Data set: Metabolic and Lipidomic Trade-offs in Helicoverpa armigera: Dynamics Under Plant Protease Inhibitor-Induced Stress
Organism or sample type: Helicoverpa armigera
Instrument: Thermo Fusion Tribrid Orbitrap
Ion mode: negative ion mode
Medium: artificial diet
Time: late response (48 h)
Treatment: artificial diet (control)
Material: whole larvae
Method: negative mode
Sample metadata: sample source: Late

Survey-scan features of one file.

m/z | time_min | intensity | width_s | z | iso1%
557.3715 | 0.92 | 1.9e4 | 11 | - | -
625.3746 | 0.92 | 1.8e4 | 7 | - | -
329.2594 | 0.92 | 1.8e4 | 13 | - | -
442.3181 | 0.92 | 1.7e4 | 14 | - | -
529.3401 | 0.92 | 1.7e4 | 16 | - | -
457.1470 | 0.92 | 1.5e4 | 11 | - | -
369.2233 | 0.92 | 1.5e4 | 7 | - | -
453.2509 | 0.92 | 1.2e4 | 25 | - | -
683.4748 | 0.95 | 9.4e4 | 11 | 1 | 41
449.2557 | 0.95 | 9.1e4 | 14 | 1 | 26
355.2132 | 0.95 | 9.1e4 | 16 | 1 | 22
399.2373 | 0.95 | 8.4e4 | 18 | 1 | 18
489.2176 | 0.95 | 5.8e4 | 13 | 1 | 26
544.3874 | 0.95 | 5.6e4 | 11 | 1 | 35
414.2508 | 0.95 | 4.8e4 | 24 | 1 | 23
441.2618 | 0.95 | 4.7e4 | 14 | 1 | 37
679.4431 | 0.95 | 4.4e4 | 13 | 1 | 35
589.4356 | 0.95 | 2.6e4 | 9 | - | -
623.4183 | 0.95 | 2.5e4 | 16 | - | -
362.1734 | 0.95 | 2.4e4 | 9 | - | -
455.2664 | 0.95 | 1.8e4 | 34 | - | -
284.1874 | 0.95 | 1.7e4 | 11 | - | -
491.2331 | 0.95 | 1.6e4 | 9 | - | -
765.4206 | 0.95 | 1.6e4 | 7 | - | -
293.0502 | 0.95 | 1.5e4 | 7 | - | -
590.2482 | 0.95 | 1.4e4 | 13 | - | -
341.1371 | 0.95 | 1.4e4 | 13 | - | -
349.2024 | 0.95 | 1.4e4 | 20 | - | -
349.1785 | 0.95 | 1.3e4 | 9 | - | -
569.3353 | 0.95 | 1.3e4 | 13 | - | -
427.2708 | 0.95 | 1.2e4 | 20 | - | -
639.4501 | 0.98 | 7.9e4 | 13 | 1 | 38
457.2456 | 0.98 | 5.4e4 | 13 | - | -
521.2982 | 0.98 | 5.3e4 | 13 | 1 | 24
429.1597 | 0.98 | 4.6e4 | 14 | - | -
392.2301 | 0.98 | 4.2e4 | 13 | - | -
643.4823 | 0.98 | 4.2e4 | 14 | 1 | 50
281.1763 | 0.98 | 4.1e4 | 18 | - | -
471.2610 | 0.98 | 3.6e4 | 25 | - | -
283.0617 | 0.98 | 3.2e4 | 9 | - | -
483.2977 | 0.98 | 3.0e4 | 16 | - | -
805.5351 | 0.98 | 2.0e4 | 9 | - | -
447.1672 | 0.98 | 2.0e4 | 7 | - | -
643.4457 | 0.98 | 2.0e4 | 11 | - | -
741.4825 | 0.98 | 1.9e4 | 7 | - | -
453.2628 | 0.98 | 1.8e4 | 11 | - | -
515.3241 | 0.98 | 1.8e4 | 16 | - | -
677.4273 | 0.98 | 1.5e4 | 9 | - | -
508.3019 | 0.98 | 1.4e4 | 14 | - | -
580.2887 | 0.98 | 1.4e4 | 11 | - | -
447.2403 | 0.98 | 1.1e4 | 7 | - | -
351.1947 | 0.98 | 1.0e4 | 9 | - | -
506.2862 | 1.01 | 6.0e4 | 16 | - | -
490.2589 | 1.01 | 5.7e4 | 18 | 1 | 27
452.3030 | 1.01 | 3.9e4 | 9 | - | -
686.5241 | 1.01 | 3.9e4 | 11 | 1 | 45
663.4475 | 1.01 | 3.9e4 | 16 | 1 | 29
684.5077 | 1.01 | 3.8e4 | 13 | 1 | 39
325.1460 | 1.01 | 3.6e4 | 9 | - | -
611.2858 | 1.01 | 3.6e4 | 11 | - | -
514.2493 | 1.01 | 3.2e4 | 11 | 1 | 39
583.3869 | 1.01 | 2.7e4 | 13 | - | -
549.1713 | 1.01 | 2.4e4 | 11 | - | -
515.3603 | 1.01 | 2.2e4 | 9 | - | -
325.1644 | 1.01 | 2.0e4 | 13 | - | -
327.4674 | 1.01 | 1.9e4 | 13 | - | -
428.1517 | 1.01 | 1.8e4 | 16 | - | -
569.4076 | 1.01 | 1.8e4 | 7 | - | -
600.3537 | 1.01 | 1.7e4 | 7 | - | -
331.0163 | 1.01 | 1.7e4 | 13 | - | -
365.1975 | 1.01 | 1.7e4 | 14 | - | -
275.1659 | 1.01 | 1.6e4 | 7 | - | -
370.2608 | 1.01 | 1.6e4 | 9 | - | -
444.2980 | 1.01 | 1.5e4 | 22 | - | -
661.4324 | 1.01 | 1.5e4 | 9 | - | -
513.3443 | 1.01 | 1.4e4 | 52 | - | -
427.2108 | 1.01 | 1.4e4 | 11 | - | -
466.2930 | 1.01 | 1.2e4 | 20 | - | -
343.2494 | 1.04 | 7.5e4 | 14 | 1 | 21
357.2652 | 1.04 | 6.0e4 | 18 | 1 | 22
253.1450 | 1.04 | 5.4e4 | 11 | - | -
273.2076 | 1.04 | 5.4e4 | 13 | - | -
465.2093 | 1.04 | 4.4e4 | 18 | 1 | 23
704.4875 | 1.04 | 3.9e4 | 7 | - | -
390.2423 | 1.04 | 3.7e4 | 13 | - | -
555.3554 | 1.04 | 2.7e4 | 20 | - | -
481.2819 | 1.04 | 2.6e4 | 16 | - | -
311.2108 | 1.04 | 2.0e4 | 18 | - | -
337.2021 | 1.04 | 1.5e4 | 18 | - | -
543.2812 | 1.04 | 1.5e4 | 13 | - | -
682.4914 | 1.04 | 1.5e4 | 7 | - | -
267.1606 | 1.04 | 1.3e4 | 25 | - | -
396.2091 | 1.04 | 1.1e4 | 7 | - | -
296.1877 | 1.04 | 1.0e4 | 13 | - | -
375.0529 | 1.07 | 9.2e4 | 9 | - | -
467.2658 | 1.07 | 9.2e4 | 11 | 1 | 27
297.2075 | 1.07 | 7.3e4 | 16 | 1 | 21
392.2580 | 1.07 | 6.1e4 | 13 | - | -
271.1919 | 1.07 | 5.6e4 | 11 | - | -
516.2644 | 1.07 | 5.6e4 | 13 | 1 | 39
374.2456 | 1.07 | 5.2e4 | 11 | - | -
578.3113 | 1.07 | 4.8e4 | 14 | 1 | 35
339.2178 | 1.07 | 4.1e4 | 21 | - | -
399.2031 | 1.07 | 3.3e4 | 18 | - | -
479.2661 | 1.07 | 3.2e4 | 18 | 1 | 33
331.1135 | 1.07 | 3.0e4 | 18 | - | -
405.2501 | 1.07 | 2.4e4 | 25 | - | -
331.1919 | 1.07 | 2.4e4 | 11 | - | -
723.4707 | 1.07 | 2.0e4 | 7 | - | -
581.3706 | 1.07 | 1.7e4 | 14 | - | -
446.3131 | 1.07 | 1.7e4 | 9 | - | -
665.4632 | 1.07 | 1.6e4 | 27 | - | -
527.3242 | 1.07 | 1.4e4 | 18 | - | -
659.2616 | 1.07 | 1.3e4 | 18 | - | -
537.3443 | 1.07 | 1.2e4 | 53 | - | -
532.2344 | 1.07 | 1.2e4 | 7 | - | -
484.1934 | 1.07 | 1.1e4 | 9 | - | -
436.2710 | 1.07 | 9.7e3 | 9 | - | -
445.2818 | 1.07 | 9.6e3 | 13 | - | -
499.3285 | 1.10 | 7.9e4 | 16 | 1 | 29
550.3145 | 1.10 | 7.4e4 | 9 | 1 | 29
725.4865 | 1.10 | 6.2e4 | 7 | 1 | 36
497.3132 | 1.10 | 4.7e4 | 27 | 1 | 29
437.2553 | 1.10 | 4.5e4 | 25 | 1 | 30
512.2331 | 1.10 | 4.5e4 | 11 | 1 | 36
478.3189 | 1.10 | 3.9e4 | 13 | 1 | 38
388.2265 | 1.10 | 3.3e4 | 11 | - | -
485.3133 | 1.10 | 2.7e4 | 27 | - | -
309.1715 | 1.10 | 2.4e4 | 32 | - | -
333.2072 | 1.10 | 2.2e4 | 20 | - | -
501.2708 | 1.10 | 2.1e4 | 11 | - | -
394.2547 | 1.10 | 2.0e4 | 13 | - | -
553.3398 | 1.10 | 1.8e4 | 27 | - | -
717.5177 | 1.10 | 1.6e4 | 9 | - | -
419.2770 | 1.10 | 1.5e4 | 11 | - | -
533.1967 | 1.10 | 1.4e4 | 11 | - | -
352.2498 | 1.10 | 1.3e4 | 11 | - | -
399.1923 | 1.10 | 1.2e4 | 11 | - | -
567.3551 | 1.10 | 1.2e4 | 38 | - | -
539.3247 | 1.10 | 1.1e4 | 16 | - | -
715.5020 | 1.10 | 1.1e4 | 16 | - | -
415.2456 | 1.10 | 1.1e4 | 9 | - | -
440.2744 | 1.10 | 9.7e3 | 18 | - | -
495.2976 | 1.13 | 6.2e4 | 18 | - | -
555.2276 | 1.13 | 5.4e4 | 11 | 1 | 32
458.2403 | 1.13 | 4.7e4 | 11 | - | -
480.2609 | 1.13 | 4.0e4 | 11 | - | -
369.2398 | 1.13 | 3.5e4 | 13 | - | -
329.0482 | 1.13 | 3.1e4 | 11 | - | -
509.2376 | 1.13 | 2.7e4 | 9 | - | -
523.1571 | 1.13 | 2.2e4 | 11 | - | -
355.2494 | 1.13 | 1.8e4 | 34 | - | -
514.3026 | 1.13 | 1.8e4 | 7 | - | -
353.2337 | 1.13 | 1.8e4 | 30 | - | -
689.4285 | 1.13 | 1.7e4 | 7 | - | -
529.3033 | 1.13 | 1.5e4 | 11 | - | -
542.3451 | 1.13 | 1.5e4 | 9 | - | -
325.2137 | 1.13 | 1.5e4 | 13 | - | -
327.1798 | 1.13 | 1.5e4 | 7 | - | -
272.1871 | 1.13 | 1.3e4 | 7 | - | -
444.2795 | 1.13 | 1.2e4 | 11 | - | -
396.2406 | 1.13 | 1.2e4 | 18 | - | -
509.3133 | 1.13 | 1.1e4 | 39 | - | -
493.2903 | 1.13 | 1.1e4 | 16 | - | -
525.2695 | 1.13 | 1.1e4 | 11 | - | -
290.0376 | 1.13 | 9.5e3 | 9 | - | -
423.2523 | 1.16 | 8.3e4 | 11 | 1 | 19
707.4754 | 1.16 | 5.8e4 | 11 | 1 | 53
351.2180 | 1.16 | 5.1e4 | 13 | - | -
385.2602 | 1.16 | 2.9e4 | 21 | - | -
547.2590 | 1.16 | 2.9e4 | 11 | 1 | 33
387.2757 | 1.16 | 2.7e4 | 16 | - | -
421.2370 | 1.16 | 2.7e4 | 16 | - | -
419.2211 | 1.16 | 2.7e4 | 11 | - | -
699.5066 | 1.16 | 2.6e4 | 14 | - | -
409.2364 | 1.16 | 1.9e4 | 11 | - | -
283.1376 | 1.16 | 1.8e4 | 9 | - | -
492.3339 | 1.16 | 1.7e4 | 9 | - | -
488.2750 | 1.16 | 1.7e4 | 12 | - | -
543.2275 | 1.16 | 1.6e4 | 11 | - | -
450.2714 | 1.16 | 1.5e4 | 11 | - | -
613.3017 | 1.16 | 1.3e4 | 16 | - | -
264.9348 | 1.16 | 1.3e4 | 13 | - | -
278.1763 | 1.16 | 1.3e4 | 9 | - | -
651.4126 | 1.16 | 1.3e4 | 77 | - | -
236.1055 | 1.16 | 1.1e4 | 7 | - | -
569.3708 | 1.16 | 9.4e3 | 20 | - | -
311.2123 | 1.19 | 5.6e4 | 12 | - | -
484.2688 | 1.19 | 4.3e4 | 11 | - | -
567.2585 | 1.19 | 3.6e4 | 12 | 1 | 26
459.2031 | 1.19 | 3.5e4 | 14 | 1 | 30
463.1724 | 1.19 | 3.3e4 | 18 | - | -
439.2710 | 1.19 | 3.2e4 | 29 | - | -
267.1142 | 1.19 | 2.2e4 | 7 | - | -
439.3070 | 1.19 | 1.8e4 | 18 | - | -
533.2980 | 1.19 | 1.7e4 | 9 | - | -
545.2434 | 1.19 | 1.4e4 | 11 | - | -
605.4067 | 1.19 | 1.2e4 | 7 | - | -
365.2336 | 1.19 | 1.1e4 | 14 | - | -
401.9953 | 1.19 | 1.0e4 | 9 | - | -
449.1742 | 1.19 | 9.5e3 | 11 | - | -
407.2807 | 1.22 | 7.7e4 | 12 | 1 | 23
447.1982 | 1.22 | 6.9e4 | 16 | 1 | 18
471.3332 | 1.22 | 6.3e4 | 9 | 1 | 28
475.2107 | 1.22 | 6.1e4 | 9 | - | -
395.1848 | 1.22 | 6.0e4 | 25 | 1 | 23
347.1997 | 1.22 | 5.9e4 | 23 | 1 | 18
327.2290 | 1.22 | 5.1e4 | 9 | - | -
494.2895 | 1.22 | 4.6e4 | 21 | - | -
531.2582 | 1.22 | 3.7e4 | 11 | - | -
697.4099 | 1.22 | 3.7e4 | 7 | - | -
423.1528 | 1.22 | 3.2e4 | 7 | - | -
383.2444 | 1.22 | 2.5e4 | 30 | - | -
515.1864 | 1.22 | 2.3e4 | 18 | - | -
645.4363 | 1.22 | 2.1e4 | 20 | - | -
492.2375 | 1.22 | 2.1e4 | 14 | - | -
531.1600 | 1.22 | 1.9e4 | 18 | - | -
389.2101 | 1.22 | 1.8e4 | 12 | - | -
470.1953 | 1.22 | 1.8e4 | 9 | - | -
599.1477 | 1.22 | 1.5e4 | 12 | - | -
646.4401 | 1.22 | 1.5e4 | 18 | - | -
450.2866 | 1.22 | 1.3e4 | 7 | - | -
222.0498 | 1.22 | 1.2e4 | 18 | - | -
487.3291 | 1.22 | 1.2e4 | 23 | - | -
516.2941 | 1.22 | 1.2e4 | 7 | - | -
369.1820 | 1.22 | 1.2e4 | 18 | - | -
503.2871 | 1.22 | 1.0e4 | 11 | - | -
298.2472 | 1.22 | 9.6e3 | 7 | - | -
535.3132 | 1.25 | 5.7e4 | 12 | - | -
263.1656 | 1.25 | 5.6e4 | 11 | - | -
411.1485 | 1.25 | 4.2e4 | 16 | - | -
389.2550 | 1.25 | 3.9e4 | 16 | - | -
545.1622 | 1.25 | 3.8e4 | 9 | - | -
456.1465 | 1.25 | 3.5e4 | 20 | - | -
410.1410 | 1.25 | 3.4e4 | 20 | - | -
491.2750 | 1.25 | 3.3e4 | 12 | - | -
404.3020 | 1.25 | 3.0e4 | 12 | - | -
582.3430 | 1.25 | 2.7e4 | 16 | 1 | 40
394.1458 | 1.25 | 2.2e4 | 18 | - | -
661.2623 | 1.25 | 2.2e4 | 16 | - | -
511.3287 | 1.25 | 2.1e4 | 46 | - | -
323.2229 | 1.25 | 1.7e4 | 16 | - | -
359.2266 | 1.25 | 1.7e4 | 16 | - | -
465.2864 | 1.25 | 1.7e4 | 16 | - | -
443.2662 | 1.25 | 1.4e4 | 30 | - | -
363.2546 | 1.25 | 1.1e4 | 20 | - | -
400.9097 | 1.25 | 1.1e4 | 12 | - | -
583.1729 | 1.28 | 1.6e4 | 7 | - | -
379.2257 | 1.30 | 6.0e4 | 21 | 1 | 22
311.2142 | 1.30 | 4.5e4 | 20 | - | -
311.2361 | 1.30 | 4.2e4 | 16 | - | -
699.4262 | 1.30 | 4.0e4 | 11 | - | -
662.2807 | 1.30 | 3.5e4 | 23 | - | -
295.1919 | 1.30 | 2.8e4 | 30 | - | -
474.2632 | 1.30 | 2.6e4 | 11 | - | -
254.1765 | 1.30 | 2.5e4 | 16 | - | -
455.3022 | 1.30 | 2.4e4 | 21 | - | -
527.2846 | 1.30 | 2.1e4 | 12 | - | -
709.4921 | 1.30 | 1.7e4 | 16 | - | -
540.2356 | 1.30 | 1.6e4 | 18 | - | -
441.1817 | 1.30 | 1.5e4 | 23 | - | -
255.1969 | 1.30 | 1.5e4 | 14 | - | -
333.1354 | 1.30 | 1.5e4 | 14 | - | -
309.1542 | 1.30 | 1.3e4 | 18 | - | -
498.2541 | 1.30 | 1.2e4 | 23 | - | -
599.4541 | 1.30 | 1.2e4 | 18 | - | -
312.0683 | 1.33 | 5.0e4 | 9 | - | -
268.7792 | 1.33 | 2.1e4 | 20 | - | -
555.2583 | 1.33 | 1.9e4 | 12 | - | -
523.3293 | 1.33 | 1.8e4 | 46 | - | -
313.2495 | 1.36 | 9.1e4 | 18 | - | -
313.2256 | 1.36 | 8.6e4 | 16 | - | -
425.2666 | 1.36 | 6.3e4 | 16 | 1 | 32
313.2560 | 1.36 | 4.5e4 | 11 | - | -
579.3952 | 1.36 | 3.7e4 | 9 | - | -
652.5177 | 1.36 | 2.3e4 | 11 | - | -
437.2678 | 1.36 | 2.1e4 | 18 | - | -
425.2516 | 1.36 | 2.0e4 | 28 | - | -
663.4263 | 1.36 | 1.9e4 | 14 | - | -
450.2982 | 1.36 | 1.8e4 | 14 | - | -
409.2715 | 1.36 | 1.6e4 | 14 | - | -
439.2821 | 1.36 | 1.5e4 | 11 | - | -
777.5182 | 1.36 | 1.5e4 | 12 | - | -
523.3198 | 1.36 | 1.4e4 | 18 | - | -
571.4229 | 1.36 | 1.3e4 | 20 | - | -
311.2393 | 1.36 | 1.3e4 | 20 | - | -
325.2385 | 1.36 | 1.1e4 | 28 | - | -
701.5235 | 1.36 | 1.0e4 | 16 | - | -
550.2237 | 1.39 | 7.4e4 | 14 | 1 | 31
384.2759 | 1.39 | 6.9e4 | 25 | 1 | 28
665.4419 | 1.39 | 6.9e4 | 11 | 1 | 42
479.3023 | 1.39 | 6.4e4 | 12 | 1 | 35
490.2907 | 1.39 | 3.9e4 | 16 | - | -
365.1409 | 1.39 | 3.8e4 | 18 | - | -
435.2970 | 1.39 | 3.7e4 | 14 | 1 | 22
473.2221 | 1.39 | 3.4e4 | 12 | 1 | 25
607.4234 | 1.39 | 3.1e4 | 16 | 1 | 42
733.4296 | 1.39 | 3.0e4 | 9 | - | -
633.3821 | 1.39 | 3.0e4 | 11 | - | -
472.2478 | 1.39 | 2.9e4 | 16 | - | -
496.3056 | 1.39 | 2.7e4 | 20 | - | -
715.4401 | 1.39 | 2.5e4 | 14 | - | -
560.3005 | 1.39 | 2.1e4 | 13 | - | -
702.4720 | 1.39 | 2.1e4 | 11 | - | -
655.4807 | 1.39 | 1.9e4 | 11 | - | -
601.4704 | 1.39 | 1.9e4 | 9 | - | -
427.2319 | 1.39 | 1.8e4 | 9 | - | -
581.2746 | 1.39 | 1.6e4 | 14 | - | -
703.5388 | 1.39 | 1.5e4 | 7 | - | -
420.2375 | 1.39 | 1.4e4 | 12 | - | -
387.1715 | 1.39 | 1.4e4 | 14 | - | -
426.3229 | 1.39 | 1.2e4 | 16 | - | -
335.2219 | 1.39 | 1.1e4 | 27 | - | -
433.1285 | 1.39 | 1.0e4 | 16 | - | -
783.4277 | 1.39 | 9.4e3 | 9 | - | -
413.1644 | 1.42 | 9.8e4 | 14 | 1 | 14
371.1975 | 1.42 | 7.7e4 | 14 | 1 | 21
717.4556 | 1.42 | 7.5e4 | 12 | 1 | 39
313.2529 | 1.42 | 7.1e4 | 12 | - | -
376.2347 | 1.42 | 6.5e4 | 12 | 1 | 15
412.1565 | 1.42 | 5.6e4 | 21 | - | -
314.2299 | 1.42 | 5.1e4 | 12 | - | -
398.2166 | 1.42 | 4.5e4 | 18 | - | -
313.2190 | 1.42 | 4.3e4 | 14 | - | -
345.2107 | 1.42 | 4.2e4 | 20 | 1 | 20
396.1614 | 1.42 | 4.0e4 | 20 | - | -
510.2846 | 1.42 | 3.9e4 | 21 | 1 | 22
311.5992 | 1.42 | 3.4e4 | 11 | - | -
314.8919 | 1.42 | 3.0e4 | 11 | - | -
468.3077 | 1.42 | 2.8e4 | 18 | - | -
985.6965 | 1.42 | 2.8e4 | 7 | 1 | 59
359.2444 | 1.42 | 2.7e4 | 18 | - | -
785.4432 | 1.42 | 2.4e4 | 14 | 1 | 58
495.2044 | 1.42 | 2.4e4 | 12 | 1 | 35
377.1950 | 1.42 | 1.9e4 | 20 | - | -
436.2825 | 1.42 | 1.8e4 | 16 | - | -
403.2706 | 1.42 | 1.7e4 | 14 | - | -
564.2933 | 1.42 | 1.5e4 | 16 | - | -
707.4265 | 1.42 | 1.4e4 | 9 | - | -
394.2968 | 1.42 | 1.2e4 | 14 | - | -
853.4309 | 1.42 | 1.2e4 | 9 | - | -
551.3599 | 1.42 | 1.1e4 | 32 | - | -
408.1614 | 1.42 | 1.1e4 | 11 | - | -
549.1500 | 1.42 | 1.1e4 | 14 | - | -
517.2015 | 1.45 | 8.4e4 | 16 | 1 | 23
465.1879 | 1.45 | 7.1e4 | 20 | 1 | 23
313.2221 | 1.45 | 6.8e4 | 9 | - | -
272.0362 | 1.45 | 4.5e4 | 13 | - | -
382.2603 | 1.45 | 3.9e4 | 18 | 1 | 27
271.1918 | 1.45 | 3.8e4 | 14 | - | -
313.2602 | 1.45 | 3.8e4 | 7 | - | -
443.1970 | 1.45 | 3.7e4 | 16 | 1 | 27
465.3228 | 1.45 | 3.5e4 | 20 | 1 | 29
281.2126 | 1.45 | 2.3e4 | 20 | - | -
411.2158 | 1.45 | 1.8e4 | 14 | - | -
433.1981 | 1.45 | 1.8e4 | 14 | - | -
460.2476 | 1.45 | 1.6e4 | 16 | - | -
801.4170 | 1.45 | 1.5e4 | 9 | - | -
653.1771 | 1.45 | 1.4e4 | 16 | - | -
507.1725 | 1.45 | 1.2e4 | 13 | - | -
548.3004 | 1.45 | 1.1e4 | 14 | - | -
481.1516 | 1.45 | 9.8e3 | 14 | - | -
617.1376 | 1.45 | 9.5e3 | 14 | - | -
341.2445 | 1.48 | 6.8e4 | 11 | - | -
391.2624 | 1.48 | 6.3e4 | 14 | 1 | 22
533.1757 | 1.48 | 5.3e4 | 20 | 1 | 22
267.1969 | 1.48 | 5.3e4 | 18 | 1 | 19
585.1894 | 1.48 | 3.7e4 | 18 | - | -
506.2530 | 1.48 | 3.7e4 | 14 | - | -
391.2261 | 1.48 | 3.4e4 | 18 | - | -
601.1635 | 1.48 | 2.6e4 | 18 | - | -
458.1621 | 1.48 | 2.6e4 | 20 | - | -
511.1854 | 1.48 | 2.4e4 | 18 | - | -
451.2711 | 1.48 | 2.2e4 | 12 | - | -
579.1728 | 1.48 | 2.0e4 | 14 | - | -
439.1850 | 1.48 | 1.9e4 | 18 | - | -
558.2781 | 1.48 | 1.5e4 | 16 | - | -
647.1598 | 1.48 | 1.2e4 | 14 | - | -
737.1389 | 1.48 | 1.1e4 | 11 | - | -
353.2449 | 1.51 | 6.8e4 | 16 | 1 | 20
415.2705 | 1.51 | 5.4e4 | 12 | 1 | 26
481.3177 | 1.51 | 3.9e4 | 27 | 1 | 32
301.2387 | 1.51 | 3.4e4 | 16 | 1 | 21
516.2738 | 1.51 | 1.9e4 | 11 | - | -
604.2877 | 1.51 | 1.4e4 | 11 | - | -
669.1509 | 1.51 | 1.4e4 | 16 | - | -
450.2631 | 1.51 | 1.4e4 | 12 | - | -
637.2613 | 1.51 | 1.2e4 | 7 | - | -
372.2316 | 1.51 | 1.1e4 | 11 | - | -
345.1837 | 1.51 | 1.1e4 | 18 | - | -
496.2380 | 1.51 | 1.0e4 | 9 | - | -
582.3422 | 1.54 | 7.7e4 | 12 | 1 | 32
448.2474 | 1.54 | 7.1e4 | 14 | 1 | 23
386.2915 | 1.54 | 7.0e4 | 20 | 1 | 26
467.3020 | 1.54 | 4.2e4 | 20 | - | -
248.9607 | 1.54 | 2.8e4 | 12 | - | -
516.2350 | 1.54 | 2.2e4 | 12 | - | -
576.2955 | 1.54 | 2.2e4 | 21 | - | -
405.2418 | 1.54 | 2.0e4 | 18 | - | -
517.3028 | 1.54 | 2.0e4 | 12 | - | -
